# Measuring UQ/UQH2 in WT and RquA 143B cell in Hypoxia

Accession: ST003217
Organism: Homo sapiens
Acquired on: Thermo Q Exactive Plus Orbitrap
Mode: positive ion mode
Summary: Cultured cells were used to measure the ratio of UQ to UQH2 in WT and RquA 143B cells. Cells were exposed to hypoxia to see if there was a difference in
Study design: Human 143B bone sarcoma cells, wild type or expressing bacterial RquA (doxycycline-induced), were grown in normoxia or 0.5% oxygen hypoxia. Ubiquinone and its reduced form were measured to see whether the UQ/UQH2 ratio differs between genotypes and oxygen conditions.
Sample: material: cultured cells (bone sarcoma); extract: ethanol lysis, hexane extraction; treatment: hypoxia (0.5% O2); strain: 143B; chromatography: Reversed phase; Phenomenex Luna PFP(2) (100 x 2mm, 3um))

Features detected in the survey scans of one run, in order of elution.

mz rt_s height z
629.547 238 6.5e4 -
813.530 238 1.0e5 -
855.690 238 3.6e4 -
888.654 238 3.9e4 -
818.707 239 6.5e4 -
846.628 239 1.0e5 -
872.712 239 7.6e4 -
916.684 239 3.9e4 -
757.565 239 6.6e4 -
678.523 239 5.7e4 -
855.696 239 5.4e4 -
773.046 239 4.3e4 -
777.646 239 1.2e5 -
887.569 239 3.9e4 -
847.642 239 6.3e4 -
819.611 239 5.7e4 -
677.491 239 4.7e4 -
694.567 239 4.0e4 -
841.715 240 1.3e5 -
731.581 240 7.9e4 -
750.538 240 6.9e4 -
817.069 240 5.0e4 -
890.673 240 9.6e4 -
795.054 240 1.0e5 -
773.028 240 5.6e4 -
604.606 240 5.3e4 -
601.521 240 4.2e4 -
846.644 240 9.9e4 -
868.677 240 9.8e4 -
724.531 240 5.0e4 -
896.708 240 1.6e5 -
921.715 240 6.6e4 1
609.576 240 3.5e4 -
892.683 240 1.1e5 -
895.693 240 6.3e4 -
641.643 240 5.7e4 -
879.704 240 4.4e4 -
876.681 241 5.7e4 -
888.649 241 4.8e4 -
947.727 241 4.2e4 -
604.525 241 3.7e4 -
882.610 241 3.5e4 -
628.622 241 9.6e4 -
676.493 241 6.4e4 -
880.705 241 4.7e4 -
732.827 241 3.5e4 -
897.716 241 9.4e4 -
773.036 241 8.6e4 -
918.695 241 6.3e4 -
634.473 241 4.3e4 -
846.623 241 8.8e4 1
732.285 241 4.0e4 -
786.297 241 4.8e4 -
851.674 241 1.5e5 -
894.689 241 1.0e5 -
830.691 241 7.4e4 -
716.559 242 1.5e5 -
819.595 242 7.3e4 -
751.539 242 6.0e4 -
874.667 242 3.8e4 -
758.282 242 3.8e4 -
946.721 242 6.1e4 -
889.685 242 4.6e4 -
629.637 242 4.5e4 -
726.556 242 4.3e4 -
714.506 242 1.2e5 1
761.301 242 3.8e4 -
920.710 242 9.6e4 -
751.029 242 7.5e4 -
868.677 242 8.3e4 -
786.486 243 5.3e4 -
757.567 243 4.6e4 -
777.647 243 9.0e4 -
846.626 243 8.3e4 -
750.524 243 8.1e4 1
717.566 243 8.0e4 -
696.493 243 9.5e4 1
843.666 243 1.1e5 -
830.693 243 5.9e4 -
984.679 243 3.4e4 2
891.700 243 6.3e4 -
777.668 243 9.8e4 -
729.570 243 1.0e5 -
655.565 243 7.3e4 1
600.608 243 1.3e5 -
642.655 243 1.0e5 1
638.623 243 4.3e4 -
750.642 244 1.7e5 -
841.675 244 8.4e4 -
963.160 244 6.3e4 -
908.625 244 6.8e4 -
918.668 244 6.2e4 -
889.691 244 5.9e4 -
805.590 244 1.6e5 -
962.666 244 6.3e4 1
876.675 244 4.9e4 -
678.513 244 4.0e4 -
729.018 244 4.7e4 -
941.637 244 5.8e4 -
909.639 244 3.9e4 -
640.640 245 1.3e5 -
740.516 245 1.0e5 -
608.576 245 6.9e4 -
877.699 245 3.6e4 -
969.676 245 5.3e4 -
602.610 245 4.5e4 -
873.704 245 4.2e4 -
726.535 245 3.4e4 -
972.728 245 1.2e5 1
968.688 245 1.1e5 -
940.642 245 9.5e4 2
639.457 245 5.1e4 2
897.709 245 4.4e4 -
830.678 245 4.0e4 -
707.008 245 3.8e4 -
611.601 245 1.1e5 -
818.614 245 1.0e5 -
601.611 245 7.7e4 -
602.618 245 5.7e4 -
970.690 245 5.0e4 1
861.666 245 3.6e4 -
920.142 245 3.5e4 -
918.633 245 1.4e5 2
648.488 245 4.1e4 -
788.908 245 4.4e4 -
875.620 246 3.7e4 -
919.638 246 7.7e4 -
896.621 246 1.2e5 2
678.511 246 4.4e4 -
637.307 246 4.1e4 -
846.624 246 6.6e4 -
777.543 246 4.1e4 -
617.443 246 4.5e4 2
619.453 246 4.1e4 -
924.654 247 1.0e5 1
891.710 247 8.7e4 -
889.701 247 6.3e4 -
760.873 247 4.5e4 -
631.365 247 4.3e4 1
876.667 247 4.0e4 -
726.517 247 3.8e4 -
648.387 247 1.7e5 1
928.693 247 1.3e5 1
876.114 247 3.5e4 -
926.660 247 5.2e4 1
934.636 247 3.9e4 1
875.597 247 9.2e4 -
896.707 247 6.3e4 -
868.680 247 6.3e4 -
881.623 248 4.6e4 -
678.492 248 4.3e4 -
918.695 248 4.0e4 1
764.635 248 3.8e4 -
852.595 248 1.4e5 2
880.627 248 1.0e5 1
678.498 248 4.6e4 -
869.679 248 3.6e4 -
884.668 248 1.8e5 1
896.717 248 7.3e4 1
968.653 248 4.9e4 -
873.707 248 3.7e4 -
882.624 249 5.8e4 1
895.682 249 3.7e4 -
852.682 249 6.3e4 -
846.641 249 5.3e4 -
870.541 249 1.6e5 1
710.594 249 1.5e5 1
730.595 249 6.9e4 -
809.072 249 1.5e5 1
945.622 249 1.4e5 -
602.472 249 5.2e4 -
643.454 249 4.0e4 -
787.056 249 8.9e4 1
765.056 249 4.9e4 1
648.380 249 3.8e4 -
841.646 249 9.5e4 -
606.620 249 3.8e4 -
776.527 250 4.7e4 -
829.682 250 4.6e4 -
638.626 250 3.6e4 -
944.701 250 6.0e4 1
817.666 250 8.3e4 -
613.880 250 4.7e4 -
853.688 250 4.5e4 -
629.535 250 3.9e4 -
646.644 250 3.6e4 -
678.557 250 1.3e5 1
613.391 250 4.6e4 -
970.708 251 1.4e5 1
946.716 251 3.9e4 1
614.387 251 3.7e4 2
730.625 251 1.0e5 1
628.626 251 1.8e5 -
803.679 251 4.8e4 -
606.631 251 4.6e4 -
954.670 252 4.0e4 2
932.651 252 5.8e4 2
910.641 252 1.5e5 1
996.716 252 8.7e4 1
813.668 252 8.7e4 -
911.137 252 7.7e4 2
849.690 252 5.1e4 -
648.384 252 4.3e4 1
915.601 252 4.3e4 1
606.616 252 4.3e4 -
631.363 252 9.4e4 -
803.669 252 5.4e4 -
966.623 252 4.4e4 -
753.580 252 8.2e4 -
884.550 252 3.8e4 -
707.021 252 3.6e4 -
603.458 252 1.0e5 2
844.673 252 5.2e4 -
865.671 252 3.8e4 -
851.677 252 3.7e4 -
888.628 253 9.8e4 2
631.459 253 4.2e4 2
952.691 253 9.5e4 1
942.613 253 7.4e4 1
648.481 253 4.5e4 2
956.728 253 1.2e5 -
989.684 253 1.2e5 2
957.743 253 6.6e4 1
856.519 253 5.2e4 1
736.040 253 3.5e4 -
866.619 253 1.0e5 2
627.628 253 6.5e4 -
867.632 253 5.5e4 -
969.180 253 5.5e4 -
629.640 253 7.7e4 -
806.562 253 7.4e4 -
844.605 253 5.9e4 2
605.607 253 5.0e4 -
753.563 253 4.9e4 -
602.617 253 4.8e4 -
637.360 253 3.8e4 -
683.403 253 3.6e4 1
659.653 253 3.6e4 -
941.611 254 1.6e5 -
955.569 254 8.0e4 -
677.499 254 5.4e4 -
962.671 254 1.0e5 1
950.634 254 6.7e4 1
825.672 254 6.1e4 -
709.564 254 5.8e4 1
956.554 254 4.8e4 -
749.429 254 4.6e4 1
693.361 254 3.9e4 -
826.684 254 5.9e4 1
680.479 254 5.5e4 -
817.655 254 5.3e4 -
750.624 254 3.6e4 -
912.699 254 1.3e5 1
908.666 254 7.7e4 1
823.091 254 7.0e4 1
932.623 254 7.0e4 -
642.423 254 6.5e4 1
697.515 254 3.6e4 1
800.633 254 7.5e4 -
660.665 254 5.3e4 -
728.519 254 4.0e4 -
678.002 254 3.7e4 -
807.555 254 3.7e4 -
846.624 254 3.7e4 -
632.984 254 9.5e4 -
764.534 254 8.3e4 -
741.487 254 4.7e4 -
606.630 254 4.3e4 -
844.673 255 4.1e4 -
801.071 255 3.7e4 2
693.428 255 4.1e4 1
623.384 255 7.2e4 1
664.551 255 4.9e4 1
868.675 255 1.4e5 1
629.629 255 7.7e4 -
800.622 255 7.5e4 -
767.514 255 5.1e4 -
879.617 256 1.5e5 2
632.485 256 1.2e5 -
903.137 256 5.3e4 -
605.619 256 4.7e4 -
662.510 256 6.6e4 -
744.460 256 3.7e4 1
727.428 256 9.2e4 -
922.677 256 4.6e4 -
638.631 256 3.7e4 -
677.476 256 8.3e4 -
764.506 256 7.7e4 -
629.643 256 7.3e4 -
927.635 256 5.6e4 1
606.631 256 4.6e4 -
679.480 256 4.0e4 -
699.450 256 3.7e4 1
674.536 256 3.5e4 -
857.608 256 1.4e5 2
658.652 256 6.6e4 -
846.649 256 3.9e4 -
620.513 256 3.7e4 -
946.694 256 3.5e4 1
627.534 257 1.2e5 1
827.531 257 5.1e4 1
801.657 257 5.0e4 -
756.538 257 4.6e4 -
656.506 257 4.3e4 -
693.564 257 3.8e4 -
962.635 257 1.7e5 1
662.006 257 1.2e5 -
818.596 257 5.1e4 1
750.615 257 3.9e4 -
681.493 257 3.7e4 -
896.706 257 3.4e4 -
607.490 257 1.5e5 1
602.526 257 1.0e5 -
798.634 257 1.8e5 1
786.478 257 1.5e5 1
602.535 257 9.5e4 1
836.095 257 8.7e4 1
656.499 257 3.8e4 -
981.689 257 1.4e5 2
657.505 257 3.7e4 -
803.544 257 8.8e4 -
959.675 257 1.7e5 2
631.514 257 1.0e5 -
670.465 258 1.3e5 1
814.084 258 5.5e4 1
661.506 258 1.4e5 -
691.028 258 1.3e5 1
780.616 258 1.0e5 -
739.526 258 8.4e4 1
727.515 258 5.2e4 -
653.442 258 3.6e4 1
710.488 258 7.1e4 -
681.413 258 7.0e4 -
756.634 258 6.2e4 1
984.757 258 5.3e4 1
980.724 258 4.5e4 -
687.411 258 3.5e4 1
990.666 258 1.4e5 1
698.450 258 9.1e4 -
720.048 258 1.2e5 -
954.722 258 6.5e4 -
915.647 259 1.6e5 2
765.536 259 1.5e5 -
629.536 259 6.4e4 -
764.631 259 4.7e4 -
829.551 259 3.9e4 -
994.717 259 8.0e4 -
629.631 259 6.0e4 -
646.631 259 3.6e4 -
633.500 259 9.2e4 -
603.448 259 4.6e4 -
630.399 259 3.7e4 1
936.696 259 3.6e4 -
811.594 259 1.4e5 -
940.733 259 6.2e4 1
791.554 259 3.7e4 -
893.637 259 1.2e5 2
712.467 259 1.1e5 -
605.469 259 8.3e4 1
713.459 259 6.7e4 -
826.682 259 4.2e4 -
600.517 260 6.9e4 -
846.628 260 5.8e4 1
851.673 260 5.5e4 -
818.601 260 5.0e4 1
834.618 260 1.7e5 1
764.538 260 6.5e4 -
625.507 260 6.5e4 -
767.568 260 5.6e4 -
855.574 260 3.8e4 1
694.568 260 3.5e4 -
783.666 260 3.4e4 -
839.604 260 1.7e5 1
828.697 260 9.0e4 1
791.649 260 8.1e4 -
601.522 260 5.7e4 -
655.569 260 4.4e4 -
778.582 260 1.3e5 -
871.630 260 8.8e4 2
724.505 260 1.5e5 -
749.068 260 1.2e5 -
809.592 260 1.2e5 -
701.427 260 9.1e4 1
892.685 260 4.5e4 -
995.712 260 9.6e4 1
626.508 260 9.2e4 -
896.705 260 8.1e4 -
627.418 260 7.3e4 -
627.526 260 5.2e4 -
897.722 260 4.5e4 -
604.457 261 5.5e4 -
693.565 261 3.6e4 -
849.600 261 7.4e4 2
778.088 261 1.0e5 1
807.109 261 8.1e4 -
996.204 261 7.4e4 2
974.190 261 9.9e4 1
658.659 261 7.1e4 -
828.675 261 5.6e4 -
605.606 261 5.2e4 -
